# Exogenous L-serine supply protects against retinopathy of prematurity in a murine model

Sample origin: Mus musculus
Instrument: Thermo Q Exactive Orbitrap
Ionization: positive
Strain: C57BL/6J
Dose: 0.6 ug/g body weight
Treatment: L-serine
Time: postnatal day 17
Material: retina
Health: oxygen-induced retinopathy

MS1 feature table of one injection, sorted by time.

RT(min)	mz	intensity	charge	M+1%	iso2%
0.68	145.0125	3.2e4	-	-	-
0.72	224.0940	5.2e4	-	-	-
0.76	145.0138	3.6e4	-	-	-
0.87	144.9505	3.8e4	-	-	-
0.90	103.9554	1.5e5	-	-	-
0.90	145.0125	2.6e4	-	-	-
1.01	103.9554	1.6e5	-	-	-
1.03	145.0134	4.0e4	-	-	-
1.07	105.9535	6.5e4	-	-	-
1.09	103.9553	1.6e5	-	-	-
1.09	144.9497	3.8e4	-	-	-
1.18	145.0138	4.0e4	-	-	-
1.18	144.9507	3.2e4	-	-	-
1.20	137.0819	7.5e4	-	-	-
1.20	151.0975	2.8e4	-	-	-
1.27	217.1539	2.5e4	-	-	-
1.31	263.0368	3.5e4	-	-	-
1.33	257.2657	5.7e4	-	-	-
1.33	145.0130	3.9e4	-	-	-
1.38	103.9554	1.7e5	-	-	-
1.40	229.0495	1.9e5	-	-	-
1.40	172.0962	3.3e4	-	-	-
1.44	121.9661	1.0e5	-	-	-
1.44	132.9644	2.2e4	-	-	-
1.47	145.9851	1.8e5	-	-	-
1.54	144.9498	4.0e4	-	-	-
1.63	105.9535	6.4e4	-	-	-
1.69	112.0870	2.2e5	-	-	-
1.69	97.0763	2.1e5	-	-	-
1.69	110.0714	2.0e5	-	-	-
1.69	122.0712	1.8e5	-	-	-
1.69	75.0558	1.7e5	-	-	-
1.69	87.0557	1.6e5	-	-	-
1.69	137.0818	1.6e5	-	-	-
1.69	113.0710	1.3e5	-	-	-
1.69	102.0664	1.2e5	-	-	-
1.69	117.0658	1.1e5	-	-	-
1.69	128.0816	8.5e4	-	-	-
1.69	154.0969	7.7e4	-	-	-
1.69	89.0713	7.0e4	-	-	-
1.69	136.0866	7.0e4	-	-	-
1.69	151.0974	6.7e4	-	-	-
1.69	116.0818	6.5e4	-	-	-
1.69	115.0866	5.6e4	-	-	-
1.69	141.0767	5.3e4	-	-	-
1.69	103.0867	5.2e4	-	-	-
1.69	156.0762	5.0e4	-	-	-
1.69	155.0922	5.0e4	-	-	-
1.69	170.0918	4.6e4	-	-	-
1.69	179.0921	4.5e4	-	-	-
1.69	139.0974	4.3e4	-	-	-
1.69	167.0921	4.3e4	-	-	-
1.69	103.0504	4.3e4	-	-	-
1.69	131.0812	4.2e4	-	-	-
1.69	163.0973	3.9e4	-	-	-
1.69	153.0765	3.8e4	-	-	-
1.69	142.0972	3.7e4	-	-	-
1.69	145.0967	3.7e4	-	-	-
1.69	91.0505	3.7e4	-	-	-
1.69	144.0763	3.4e4	-	-	-
1.69	158.0919	3.4e4	-	-	-
1.69	193.1077	3.4e4	-	-	-
1.69	99.0668	3.1e4	-	-	-
1.69	142.0608	3.1e4	-	-	-
1.69	168.1126	3.1e4	-	-	-
1.69	126.1023	3.0e4	-	-	-
1.69	129.0656	2.9e4	-	-	-
1.69	181.1076	2.8e4	-	-	-
1.69	100.0872	2.7e4	-	-	-
1.69	115.0502	2.7e4	-	-	-
1.69	138.1022	2.6e4	-	-	-
1.69	99.0919	2.4e4	-	-	-
1.69	164.0926	2.3e4	-	-	-
1.69	184.1075	2.3e4	-	-	-
1.69	87.0921	2.3e4	-	-	-
1.69	165.0765	2.3e4	-	-	-
1.69	143.0812	2.2e4	-	-	-
1.76	103.9553	1.5e5	-	-	-
1.76	105.9534	6.1e4	-	-	-
1.96	105.9535	5.7e4	-	-	-
2.06	103.9553	1.7e5	-	-	-
2.11	130.9662	4.6e4	-	-	-
2.17	105.9535	6.2e4	-	-	-
2.19	307.0264	4.0e4	-	-	-
2.22	239.0004	7.1e4	-	-	-
2.24	117.0659	3.1e4	-	-	-
2.28	349.0733	6.2e4	-	-	-
2.30	103.9553	1.6e5	-	-	-
2.35	105.9535	6.1e4	-	-	-
2.35	145.0139	3.9e4	-	-	-
2.41	166.0204	2.3e4	-	-	-
2.43	103.9553	1.7e5	-	-	-
2.50	140.0814	2.1e5	-	-	-
2.50	112.0870	1.9e5	-	-	-
2.50	75.0558	1.5e5	-	-	-
2.50	87.0557	1.4e5	-	-	-
2.50	113.0710	1.2e5	-	-	-
2.50	137.0818	1.2e5	-	-	-
2.50	117.0658	1.1e5	-	-	-
2.50	102.0664	9.8e4	-	-	-
2.50	128.0816	7.7e4	-	-	-
2.50	89.0713	6.2e4	-	-	-
2.50	141.0767	5.9e4	-	-	-
2.50	116.0818	5.9e4	-	-	-
2.50	151.0974	5.7e4	-	-	-
2.50	156.0762	5.6e4	-	-	-
2.50	155.0922	5.6e4	-	-	-
2.50	115.0866	5.4e4	-	-	-
2.50	103.0868	4.9e4	-	-	-
2.50	170.0918	4.4e4	-	-	-
2.50	131.0812	4.3e4	-	-	-
2.50	167.0921	4.2e4	-	-	-
2.50	91.0506	4.1e4	-	-	-
2.50	153.0765	3.9e4	-	-	-
2.50	179.0920	3.9e4	-	-	-
2.50	103.0504	3.8e4	-	-	-
2.50	142.0607	3.6e4	-	-	-
2.50	144.0764	3.6e4	-	-	-
2.50	139.0974	3.5e4	-	-	-
2.50	142.0971	3.1e4	-	-	-
2.50	145.0967	2.6e4	-	-	-
2.50	197.1025	2.4e4	-	-	-
2.50	143.0812	2.2e4	-	-	-
2.57	199.0081	2.8e4	-	-	-
2.59	123.9642	4.5e4	-	-	-
2.61	197.9877	9.4e4	-	-	-
2.61	152.0562	3.5e4	-	-	-
2.65	223.0445	9.7e4	-	-	-
2.65	249.0236	4.4e4	-	-	-
2.65	267.0341	2.3e4	-	-	-
2.68	103.9554	1.6e5	-	-	-
2.68	291.0704	1.3e5	1	8	-
2.68	145.0131	4.0e4	-	-	-
2.70	766.5569	3.4e4	-	-	-
2.70	364.2680	2.6e4	-	-	-
2.72	74.0605	2.4e5	-	-	-
2.72	84.0561	2.3e5	-	-	-
2.72	137.0819	2.3e5	-	-	-
2.72	117.0659	2.2e5	-	-	-
2.72	102.0664	2.1e5	-	-	-
2.72	99.0555	2.1e5	-	-	-
2.72	113.0710	1.8e5	-	-	-
2.72	126.0660	1.7e5	-	-	-
2.72	85.0765	1.6e5	-	-	-
2.72	128.0816	1.5e5	-	-	-
2.72	100.0508	1.3e5	-	-	-
2.72	154.0971	1.0e5	-	-	-
2.72	89.0713	9.8e4	-	-	-
2.72	577.5179	9.7e4	-	-	-
2.72	127.0865	9.6e4	-	-	-
2.72	125.0820	9.5e4	-	-	-
2.72	385.2726	9.4e4	1	40	-
2.72	152.0814	9.2e4	-	-	-
2.72	151.0975	9.0e4	-	-	-
2.72	141.0768	9.0e4	-	-	-
2.72	115.0866	7.9e4	-	-	-
2.72	103.0868	7.4e4	-	-	-
2.72	103.0504	7.3e4	-	-	-
2.72	131.0813	7.0e4	-	-	-
2.72	129.0657	5.9e4	-	-	-
2.72	130.0609	5.9e4	-	-	-
2.72	100.0396	4.9e4	-	-	-
2.72	111.0918	4.9e4	-	-	-
2.72	124.0505	4.2e4	-	-	-
2.72	165.0766	4.2e4	-	-	-
2.72	195.0871	4.1e4	-	-	-
2.72	127.0613	3.7e4	-	-	-
2.72	141.0655	3.7e4	-	-	-
2.72	127.0501	3.6e4	-	-	-
2.72	108.0557	3.1e4	-	-	-
2.72	96.0559	3.0e4	-	-	-
2.72	163.0973	3.0e4	-	-	-
2.72	99.0919	2.8e4	-	-	-
2.72	155.0811	2.2e4	-	-	-
2.74	908.5412	1.9e5	1	65	-
2.74	904.5883	1.5e5	1	46	94
2.74	884.5417	1.2e5	1	57	27
2.74	876.5566	9.4e4	1	66	-
2.74	369.3504	5.2e4	-	-	-
2.74	902.5716	4.4e4	1	47	-
2.74	577.0579	4.2e4	-	-	-
2.74	651.5335	3.5e4	-	-	-
2.74	575.0604	3.3e4	-	-	-
2.74	623.5020	3.0e4	-	-	-
2.74	357.2770	2.8e4	-	-	-
2.74	885.3651	2.7e4	1	84	-
2.74	603.5333	2.5e4	-	-	-
2.74	309.0505	2.5e4	-	-	-
2.74	538.5186	2.4e4	-	-	-
2.77	599.5020	2.1e5	1	46	-
2.77	778.5363	1.9e5	1	54	-
2.77	804.5519	1.7e5	1	53	-
2.77	409.1823	1.5e5	-	-	-
2.77	476.1059	1.5e5	1	21	-
2.77	812.5419	1.2e5	1	49	24
2.77	371.3143	1.0e5	1	30	-
2.77	658.5390	8.2e4	1	36	-
2.77	475.0981	8.2e4	-	-	-
2.77	858.5981	8.1e4	1	68	-
2.77	634.5389	7.6e4	1	60	-
2.77	812.5196	6.2e4	1	49	-
2.77	625.5178	6.0e4	1	53	-
2.77	887.5613	5.4e4	-	-	-
2.77	554.1748	4.6e4	-	-	-
2.77	628.1937	4.4e4	-	-	-
2.77	864.5521	4.3e4	-	-	-
2.77	788.5207	4.2e4	-	-	-
2.77	312.0365	4.0e4	-	-	-
2.77	267.0158	3.8e4	-	-	-
2.77	313.2725	3.5e4	-	-	-
2.77	740.1186	3.4e4	-	-	-
2.77	859.5294	3.4e4	1	66	-
2.77	466.1099	3.1e4	-	-	-
2.77	882.5978	2.9e4	-	-	-
2.77	372.2915	2.8e4	-	-	-
2.77	391.2831	2.8e4	-	-	-
2.77	388.3410	2.7e4	-	-	-
2.77	339.2884	2.7e4	-	-	-
2.77	190.0603	2.7e4	-	-	-
2.77	447.3457	2.7e4	-	-	-
2.77	536.5027	2.3e4	-	-	-
2.77	806.9873	2.3e4	-	-	-
2.77	445.1190	2.2e4	-	-	-
2.80	780.5524	2.2e5	1	43	-
2.80	427.0413	2.0e5	-	-	-
2.80	756.5527	1.9e5	1	44	-
2.80	790.5365	1.5e5	1	56	-
2.80	704.5209	1.4e5	1	56	-
2.80	678.5051	1.4e5	1	43	-
2.80	830.5679	1.3e5	1	59	-
2.80	324.3251	1.3e5	-	-	-
2.80	204.0869	1.2e5	-	-	-
2.80	429.0394	1.1e5	-	-	-
2.80	774.5411	9.5e4	1	48	-
2.80	352.3562	8.5e4	-	-	-
2.80	754.5364	8.5e4	1	45	-
2.80	766.5730	7.5e4	1	58	-
2.80	728.5215	7.0e4	1	45	-
2.80	371.1001	6.6e4	-	-	-
2.80	663.4526	6.3e4	1	49	-
2.80	365.1197	5.8e4	-	-	-
2.80	792.5866	5.7e4	1	60	-
2.80	318.0392	5.5e4	-	-	-
2.80	680.4786	5.0e4	-	-	-
2.80	355.0689	4.3e4	-	-	-
2.80	419.3143	4.2e4	-	-	-
2.80	820.5826	4.1e4	-	-	-
2.80	420.3096	3.9e4	-	-	-
2.80	467.1081	3.6e4	-	-	-
2.80	768.5880	3.5e4	-	-	-
2.80	303.0483	3.3e4	-	-	-
2.80	806.1543	3.2e4	-	-	-
2.80	347.2416	2.9e4	-	-	-
2.80	790.5730	2.9e4	-	-	-
2.80	818.6041	2.7e4	-	-	-
2.80	852.5518	2.2e4	-	-	-
2.82	316.0436	1.2e5	-	-	-
2.82	330.0593	8.1e4	-	-	-
2.82	390.0163	8.1e4	-	-	-
2.82	751.5447	4.8e4	-	-	-
2.82	265.9785	4.7e4	-	-	-
2.82	423.0548	4.5e4	-	-	-
2.82	740.5202	4.4e4	1	68	-
2.86	388.0187	1.6e5	-	-	-
2.86	201.1842	1.2e5	-	-	-
2.86	298.1673	1.1e5	-	-	-
2.86	263.9802	1.1e5	-	-	-
2.86	420.3306	4.8e4	-	-	-
2.86	438.3779	4.2e4	-	-	-
2.86	325.0885	3.4e4	-	-	-
2.86	425.0504	2.4e4	-	-	-
2.86	100.6473	2.3e4	-	-	-
2.89	389.0079	2.3e5	-	-	-
2.89	223.9490	2.1e5	-	-	-
2.89	300.1829	1.9e5	-	-	-
2.89	342.9475	1.6e5	-	-	-
2.89	294.2054	1.6e5	-	-	-
2.89	128.0526	1.4e5	-	-	-
2.89	383.0237	9.4e4	-	-	-
2.89	225.9473	9.1e4	-	-	-
2.89	192.1741	8.7e4	-	-	-
2.89	297.0815	8.2e4	-	-	-
2.89	336.3249	6.2e4	-	-	-
2.89	746.5674	6.2e4	-	-	-
2.89	449.3473	6.2e4	-	-	-
2.89	435.2940	5.7e4	-	-	-
2.89	267.2098	5.4e4	-	-	-
2.89	317.1949	5.4e4	-	-	-
2.89	385.0191	5.0e4	-	-	-
2.89	220.2264	4.6e4	-	-	-
2.89	394.3515	3.8e4	-	-	-
2.89	218.2109	3.6e4	-	-	-
2.89	482.4039	3.5e4	-	-	-
2.89	248.0581	3.4e4	-	-	-
2.89	389.1105	3.2e4	-	-	-
2.89	744.5884	3.0e4	-	-	-
2.89	863.6333	2.8e4	-	-	-
2.89	468.3883	2.8e4	-	-	-
2.89	350.3253	2.3e4	-	-	-
2.91	284.2362	2.1e5	1	23	-
2.91	221.1165	1.8e5	1	16	-
2.91	161.0956	1.8e5	-	-	-
2.91	304.9146	1.4e5	-	-	-
2.91	421.3159	1.4e5	-	-	-
2.91	392.2530	8.7e4	-	-	-
2.91	344.9454	7.2e4	-	-	-
2.91	299.2570	6.9e4	-	-	-
2.91	300.0126	5.6e4	-	-	-
2.91	279.1581	5.4e4	-	-	-
2.91	203.1058	4.9e4	-	-	-
2.91	331.0010	4.7e4	-	-	-
2.91	391.0041	4.2e4	-	-	-
2.91	269.2256	3.5e4	-	-	-
2.91	526.3574	3.4e4	-	-	-
2.91	224.0624	2.9e4	-	-	-
2.94	387.1918	1.9e5	1	30	-
2.94	98.9844	1.9e5	-	-	-
2.94	88.0219	1.8e5	-	-	-
2.94	329.0038	1.5e5	-	-	-
2.94	327.0069	1.5e5	-	-	-
2.94	259.9811	1.0e5	-	-	-
2.94	235.1321	9.2e4	-	-	-
2.94	124.9997	8.4e4	-	-	-
2.94	174.1484	7.6e4	-	-	-
2.94	720.5520	6.5e4	1	52	-
2.94	105.9535	6.5e4	-	-	-
2.94	195.0645	6.2e4	-	-	-
2.94	271.2257	6.1e4	-	-	-
2.94	292.1024	5.5e4	-	-	-
2.94	235.1684	4.0e4	-	-	-
2.94	322.0766	3.4e4	-	-	-
2.94	794.6036	3.3e4	-	-	-
2.96	300.9911	2.1e5	-	-	-
2.96	175.1475	1.4e5	-	-	-
2.96	148.9904	1.1e5	-	-	-
2.96	277.1788	1.0e5	-	-	-
2.96	279.0611	9.6e4	-	-	-
2.96	171.1374	9.6e4	-	-	-
2.96	357.9548	9.0e4	-	-	-
2.96	340.1930	8.6e4	-	-	-
2.96	277.1271	7.7e4	-	-	-
2.96	112.0757	7.0e4	-	-	-
2.96	181.1217	6.9e4	-	-	-
2.96	217.1216	6.7e4	-	-	-
2.96	119.0854	6.5e4	-	-	-
2.96	209.1530	5.9e4	-	-	-
2.96	261.9767	5.7e4	-	-	-
2.96	149.0588	5.3e4	-	-	-
2.96	219.1735	5.0e4	-	-	-
2.96	201.1266	4.9e4	-	-	-
2.96	237.1840	4.5e4	-	-	-
2.96	186.1847	4.3e4	-	-	-
2.96	209.1893	3.1e4	-	-	-
2.96	298.9297	2.5e4	-	-	-
3.00	225.1952	2.4e5	-	-	-
3.00	812.6053	2.0e5	-	-	-
3.00	193.1580	1.9e5	-	-	-
3.00	211.1685	1.7e5	-	-	-
3.00	91.0545	1.6e5	-	-	-
3.00	109.1012	1.6e5	-	-	-
3.00	239.0299	1.5e5	-	-	-
3.00	152.0813	1.3e5	-	-	-
3.00	163.0748	1.3e5	-	-	-
3.00	136.0866	1.3e5	-	-	-
3.00	138.0658	1.2e5	-	-	-
3.00	104.1071	9.6e4	-	-	-
3.00	250.1584	9.4e4	-	-	-
3.00	167.0922	8.8e4	-	-	-
3.00	109.0761	8.7e4	-	-	-
3.00	187.1256	8.6e4	-	-	-
3.00	153.0766	7.9e4	-	-	-
3.00	166.0970	7.6e4	-	-	-
3.00	149.0816	7.4e4	-	-	-
3.00	165.1130	7.1e4	-	-	-
3.00	326.1771	6.7e4	-	-	-
3.00	123.0664	6.5e4	-	-	-
3.00	159.0645	6.5e4	-	-	-
3.00	236.1120	6.4e4	-	-	-
3.00	219.1373	6.4e4	-	-	-
3.00	123.0916	6.4e4	-	-	-
3.00	105.0700	5.7e4	-	-	-
3.00	222.0971	5.4e4	-	-	-
3.00	151.1113	5.2e4	-	-	-
3.00	135.1165	5.1e4	-	-	-
3.00	297.9218	5.1e4	-	-	-
3.00	72.0449	5.1e4	-	-	-
3.00	121.1010	4.5e4	-	-	-
3.00	93.0702	4.4e4	-	-	-
3.00	326.1618	4.4e4	-	-	-
3.00	137.1320	3.8e4	-	-	-
3.00	111.0802	3.6e4	-	-	-
3.02	279.0922	1.9e5	-	-	-
3.02	217.1611	9.5e4	-	-	-
3.02	197.1529	8.5e4	-	-	-
3.02	613.3493	8.0e4	-	-	-
3.02	163.1111	7.3e4	-	-	-
3.02	133.1008	7.0e4	-	-	-
3.02	179.1425	6.0e4	-	-	-
3.02	78.3573	5.7e4	-	-	-
3.02	107.0856	4.7e4	-	-	-
